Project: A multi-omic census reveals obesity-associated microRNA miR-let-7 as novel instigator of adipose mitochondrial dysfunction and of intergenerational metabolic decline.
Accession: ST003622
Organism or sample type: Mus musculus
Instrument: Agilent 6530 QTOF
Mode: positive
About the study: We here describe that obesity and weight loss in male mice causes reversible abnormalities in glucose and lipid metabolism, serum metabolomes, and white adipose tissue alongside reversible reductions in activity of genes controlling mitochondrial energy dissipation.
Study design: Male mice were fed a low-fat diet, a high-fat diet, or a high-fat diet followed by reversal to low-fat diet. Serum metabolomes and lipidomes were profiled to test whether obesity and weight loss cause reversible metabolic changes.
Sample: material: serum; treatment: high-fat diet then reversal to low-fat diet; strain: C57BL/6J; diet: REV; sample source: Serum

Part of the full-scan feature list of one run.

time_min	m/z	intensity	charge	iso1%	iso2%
4.88	983.335	5.0e3	-	-	-
4.88	376.137	7.1e3	1	25	-
4.88	417.129	5.2e3	-	-	-
4.90	981.048	8.4e3	-	-	-
4.90	980.901	7.2e3	-	-	-
4.90	981.186	6.4e3	-	-	-
4.90	981.326	6.1e3	-	-	-
4.90	174.113	5.1e3	-	-	-
4.91	373.103	2.3e4	1	16	-
4.92	351.122	6.3e4	1	14	3
5.01	439.112	5.6e3	1	24	-
5.02	395.148	3.3e5	1	17	3
5.02	417.130	2.4e5	1	18	3
5.02	833.250	2.1e4	1	34	11
5.02	433.103	1.7e4	1	18	12
5.02	789.287	1.5e4	1	34	9
5.03	845.388	9.3e3	1	51	21
5.08	483.138	8.4e3	1	21	-
5.09	439.175	3.9e5	1	20	4
5.09	461.157	2.5e5	1	18	4
5.09	477.129	2.1e4	1	21	12
5.09	921.304	1.5e4	1	42	13
5.10	308.151	8.0e3	1	24	-
5.16	483.200	2.7e5	1	22	4
5.16	505.182	1.8e5	1	21	5
5.16	521.154	1.8e4	1	21	12
5.20	527.227	3.2e5	1	23	5
5.20	549.208	1.9e5	1	23	5
5.20	544.253	3.3e4	1	25	6
5.20	565.180	2.0e4	1	26	12
5.24	571.252	1.9e5	1	25	6
5.24	593.235	1.2e5	1	27	6
5.24	588.279	8.2e4	1	28	6
5.24	609.207	1.4e4	1	29	14
5.28	615.278	7.5e4	1	29	7
5.28	659.244	1.7e4	1	30	-
5.28	637.261	8.1e4	1	29	6
5.28	632.305	8.0e4	1	27	7
5.28	653.233	9.3e3	1	26	15
5.28	224.185	5.4e3	-	-	-
5.29	207.159	1.5e4	1	12	-
5.29	229.141	6.5e3	-	-	-
5.31	681.285	4.7e4	1	31	9
5.31	659.302	3.2e4	1	32	8
5.32	676.330	5.3e4	1	31	8
5.32	697.259	4.9e3	1	33	18
5.34	720.356	2.8e4	1	32	9
5.34	725.312	2.2e4	1	36	8
5.34	703.327	1.5e4	1	35	9
5.36	747.353	4.4e3	1	37	-
5.36	764.382	9.7e3	1	32	11
5.36	769.338	7.1e3	1	32	13
5.37	183.101	9.0e3	1	11	-
5.37	205.083	5.1e3	-	-	-
5.40	100.075	5.1e3	1	10	-
5.42	121.051	2.3e4	1	8	-
5.44	244.155	2.3e5	1	12	2
5.44	227.128	2.2e5	1	13	2
5.44	249.110	1.4e5	1	13	-
5.44	121.056	3.2e4	1	8	-
5.44	265.083	1.6e4	1	13	9
5.44	165.090	1.4e4	1	14	-
5.44	133.085	6.6e3	1	8	-
5.48	191.070	3.6e4	1	11	-
5.48	209.082	1.8e4	-	-	-
5.50	271.154	4.2e5	1	15	2
5.50	288.181	3.8e5	1	15	2
5.50	293.136	2.8e5	1	14	2
5.50	309.109	2.3e4	1	18	9
5.50	77.039	5.7e3	-	-	-
5.53	337.163	3.6e5	1	17	2
5.54	332.208	7.0e5	1	18	3
5.54	315.181	2.5e5	1	16	3
5.54	353.136	3.2e4	1	18	10
5.56	376.234	6.9e5	1	21	3
5.56	381.189	2.8e5	1	19	3
5.56	397.163	2.8e4	1	19	-
5.56	359.207	1.2e5	1	20	-
5.58	420.260	6.1e5	1	22	4
5.58	425.215	1.6e5	1	21	4
5.58	403.233	6.5e4	1	22	5
5.58	441.188	2.7e4	1	23	13
5.60	464.287	4.0e5	1	25	5
5.60	469.242	8.3e4	1	24	5
5.60	447.259	2.9e4	1	23	-
5.60	485.215	2.2e4	1	26	14
5.61	513.267	4.9e4	1	26	-
5.61	491.285	1.2e4	1	32	-
5.61	508.313	2.1e5	1	26	6
5.61	529.242	1.3e4	1	28	15
5.62	552.339	1.0e5	1	30	6
5.62	557.294	2.2e4	1	26	6
5.62	573.268	7.2e3	1	34	18
5.62	535.311	4.6e3	1	33	-
5.62	573.264	6.5e3	1	37	21
5.63	596.364	3.7e4	1	33	8
5.63	601.319	8.1e3	1	34	-
5.63	640.390	1.3e4	1	36	8
5.64	244.191	8.4e3	1	15	-
5.64	266.174	4.2e3	-	-	-
5.65	266.172	4.6e3	-	-	-
5.65	293.136	5.7e3	-	-	-
5.71	274.274	2.0e4	1	21	-
5.73	175.075	7.6e3	-	-	-
5.73	193.086	5.6e3	-	-	-
5.76	922.010	1.1e4	1	25	-
5.77	121.051	3.8e4	-	-	-
5.88	365.279	8.4e3	1	26	-
5.89	343.296	8.6e3	-	-	-
5.91	228.269	5.7e4	1	14	-
5.92	256.300	2.7e4	1	19	-
5.93	616.178	8.0e3	1	41	12
5.93	352.224	4.3e3	-	-	-
5.98	559.169	4.5e3	1	27	-
6.00	448.253	4.3e3	-	-	-
6.02	404.227	6.2e3	1	26	-
6.03	360.202	9.8e3	1	19	-
6.03	603.195	9.5e3	1	27	-
6.04	316.177	8.2e3	-	-	-
6.08	647.222	8.5e3	1	32	-
6.08	378.241	4.6e3	1	22	-
6.11	227.126	3.5e4	1	15	-
6.11	205.144	1.6e4	1	14	-
6.11	222.170	4.2e3	-	-	-
6.11	87.044	6.7e3	-	-	-
6.19	340.357	4.9e3	-	-	-
6.20	304.300	5.6e3	1	23	-
6.20	256.300	6.9e4	1	18	2
6.24	158.154	2.6e4	1	10	-
6.25	342.372	4.9e3	1	21	-
6.26	340.358	6.4e3	1	27	-
6.26	244.135	6.2e3	1	20	-
6.32	393.308	4.6e3	-	-	-
6.32	371.327	4.6e3	1	27	-
6.34	298.346	6.1e3	-	-	-
6.34	271.187	4.5e3	-	-	-
6.39	380.257	1.5e4	1	26	7
6.39	423.236	5.5e3	1	27	-
6.40	261.149	6.3e3	-	-	-
6.42	177.055	3.4e4	1	9	-
6.42	223.097	2.5e4	1	14	-
6.42	149.023	1.1e4	1	11	-
6.43	457.157	5.3e3	1	26	-
6.46	284.331	6.3e3	1	28	-
6.46	409.177	8.4e3	1	20	-
6.47	387.194	4.9e3	-	-	-
6.47	217.122	4.3e3	1	16	-
6.47	235.134	5.7e3	1	16	-
6.51	495.127	6.6e3	1	17	-
6.52	326.379	1.8e5	1	23	3
6.56	485.191	8.9e3	1	28	10
6.56	501.165	4.7e3	1	29	-
6.56	480.234	4.4e3	-	-	-
6.61	516.306	4.6e3	1	28	-
6.61	494.323	1.3e4	1	30	-
6.69	485.190	1.1e4	1	29	-
6.69	480.236	7.0e3	-	-	-
6.69	501.165	5.6e3	1	29	-
6.70	520.340	7.7e3	1	31	-
6.71	332.281	7.4e3	-	-	-
6.71	191.179	4.5e3	1	12	-
6.71	568.340	4.4e3	1	32	-
6.72	337.236	1.5e4	1	21	-
6.76	544.340	1.9e4	1	35	9
6.76	307.189	1.1e4	1	19	-
6.76	566.323	6.6e3	1	33	-
6.78	104.107	2.9e4	1	7	-
6.79	542.322	2.1e4	1	30	-
6.79	520.340	5.3e4	1	29	6
6.90	200.202	4.5e3	1	14	-
6.93	101.075	4.6e3	-	-	-
6.97	496.340	1.1e4	1	30	-
6.97	518.323	4.5e3	1	34	-
7.00	368.424	1.2e4	1	29	4
7.00	267.173	1.3e5	1	13	2
7.00	289.155	3.3e4	1	14	-
7.00	98.985	2.7e4	-	-	-
7.00	211.110	2.7e4	1	7	-
7.00	368.427	1.3e4	1	27	4
7.00	155.047	1.0e4	-	-	-
7.00	533.337	8.2e3	1	28	-
7.03	243.136	5.6e3	-	-	-
7.07	64.016	1.8e4	-	-	-
7.15	496.341	5.1e4	1	27	-
7.15	518.322	2.4e4	1	29	6
7.17	104.107	3.0e4	1	8	-
7.17	335.221	4.7e3	1	22	-
7.26	399.179	1.0e4	1	23	12
7.26	383.205	5.8e4	1	20	4
7.26	361.223	2.0e4	1	19	5
7.26	378.249	7.2e3	1	25	-
7.30	144.982	6.1e4	1	5	44
7.30	103.956	1.5e4	-	-	-
7.30	105.954	7.1e3	-	-	-
7.31	279.160	1.1e4	1	18	-
7.31	102.128	9.6e3	-	-	-
7.33	233.194	6.7e3	1	17	-
7.42	433.331	5.0e3	-	-	-
7.45	522.355	7.6e3	-	-	-
7.49	810.558	9.0e3	1	47	15
7.50	766.531	1.2e4	1	40	12
7.52	722.505	1.2e4	1	44	12
7.54	678.477	9.9e3	1	40	11
7.55	425.215	1.3e4	1	27	-
7.55	634.453	7.7e3	1	43	10
7.56	403.232	8.2e3	1	24	-
7.57	590.427	6.0e3	1	36	-
7.59	546.399	5.1e3	1	33	-
7.60	458.347	5.1e3	1	30	-
7.60	502.374	4.5e3	1	36	-
7.60	414.320	4.3e3	1	36	-
7.60	463.304	4.3e3	1	33	12
7.74	894.486	4.9e3	1	63	-
7.75	899.441	7.5e3	1	59	21
7.89	398.233	6.9e3	1	35	6
7.97	457.274	4.6e3	1	37	18
8.00	468.391	7.2e3	1	34	-
8.00	293.175	5.6e3	-	-	-
8.00	336.311	1.8e4	1	23	-
8.00	424.364	1.2e4	1	28	-
8.00	341.267	8.3e3	1	21	-
8.00	385.293	6.3e3	1	23	-
8.00	363.312	5.2e3	-	-	-
8.01	380.338	1.8e4	1	22	-
8.01	319.285	7.9e3	1	21	-
8.02	149.023	1.2e4	1	14	-
8.02	275.165	8.5e3	1	22	-
8.02	419.317	4.0e5	1	29	5
8.02	127.148	9.6e3	-	-	-
8.02	433.331	8.5e3	1	35	7
8.02	71.086	5.1e3	-	-	-
8.03	100.076	3.5e4	-	-	-
8.18	226.951	1.0e4	-	-	-
8.20	441.297	5.2e4	-	-	-
8.20	243.940	4.5e3	-	-	-
8.22	107.966	2.9e4	-	-	-
8.22	442.300	1.4e4	-	-	-
8.22	859.597	9.8e3	1	70	20
8.22	192.943	5.5e3	-	-	-
8.23	158.963	1.4e4	-	-	-
8.23	64.016	7.2e4	1	3	-
8.23	217.103	6.5e3	-	-	-
8.24	80.947	9.7e3	-	-	-
8.24	216.921	5.4e3	-	-	-
8.25	311.125	9.2e3	-	-	-
8.25	343.129	4.4e3	1	18	-
8.26	90.977	2.7e4	1	1	-
8.27	226.952	4.2e4	1	4	2
8.27	430.914	1.3e4	1	10	-
8.27	362.927	1.1e4	1	9	-
8.27	498.902	1.1e4	-	-	-
8.27	566.889	9.6e3	1	11	-
8.27	838.838	6.1e3	1	15	8
8.27	294.939	6.0e3	-	-	-
8.27	906.824	5.3e3	1	17	9
8.27	974.814	4.7e3	-	-	-
8.27	1042.799	4.5e3	-	-	-
8.28	702.862	7.8e3	1	13	-
8.30	493.122	4.7e3	1	24	-
8.30	357.148	1.1e4	1	23	7
8.30	425.136	5.5e3	1	23	10
8.32	922.010	2.6e4	1	21	4
8.35	371.164	6.5e3	1	22	-
8.35	130.159	4.6e3	-	-	-
8.35	406.203	6.6e3	1	33	-
8.36	228.269	1.3e4	1	15	-
8.36	340.357	5.5e3	-	-	-
8.36	342.373	4.4e3	1	27	-
8.37	256.300	1.2e4	1	24	-
8.37	326.379	4.1e4	1	22	4
8.37	284.332	6.8e3	-	-	-
8.45	419.317	2.4e5	1	28	5
8.50	275.165	5.6e3	-	-	-
8.52	149.023	1.0e4	1	10	-
8.54	127.148	5.9e3	-	-	-
8.63	368.425	6.9e3	1	28	-
8.84	434.335	4.2e3	-	-	-
8.88	146.980	1.8e4	1	6	-
8.97	433.331	1.2e4	-	-	-
9.07	105.954	5.1e3	-	-	-
9.08	144.982	3.9e4	-	-	-
9.18	101.075	4.8e3	-	-	-
9.23	102.128	1.1e4	-	-	-
9.24	103.956	1.0e4	-	-	-
9.47	457.273	7.4e3	-	-	-
9.51	145.957	1.1e4	-	-	-
9.52	99.969	1.7e4	-	-	-
9.52	140.995	1.0e4	-	-	-
9.52	98.962	7.7e3	-	-	-
9.52	184.986	7.9e4	1	7	41
9.52	188.980	4.5e3	-	-	-
9.53	143.959	2.7e4	-	-	-
9.53	101.965	8.2e3	-	-	-
9.53	90.508	3.2e4	-	-	-
9.53	91.506	1.2e4	-	-	-
9.54	69.995	4.2e3	-	-	-
9.55	100.076	3.2e4	-	-	-
9.57	859.605	6.2e3	1	50	20
9.60	167.013	1.0e4	-	-	-
9.60	84.960	5.1e3	-	-	-
9.61	81.521	6.2e3	-	-	-
9.61	125.986	2.0e4	-	-	-
9.61	61.008	4.4e3	-	-	-
9.64	271.916	4.6e3	1	14	-
9.70	287.889	1.1e4	-	-	-
9.72	141.959	5.5e4	1	8	-
9.73	182.985	3.3e4	-	-	-
9.77	172.957	1.7e4	1	8	37
9.77	131.930	1.1e4	-	-	-
9.80	199.978	5.8e3	-	-	-
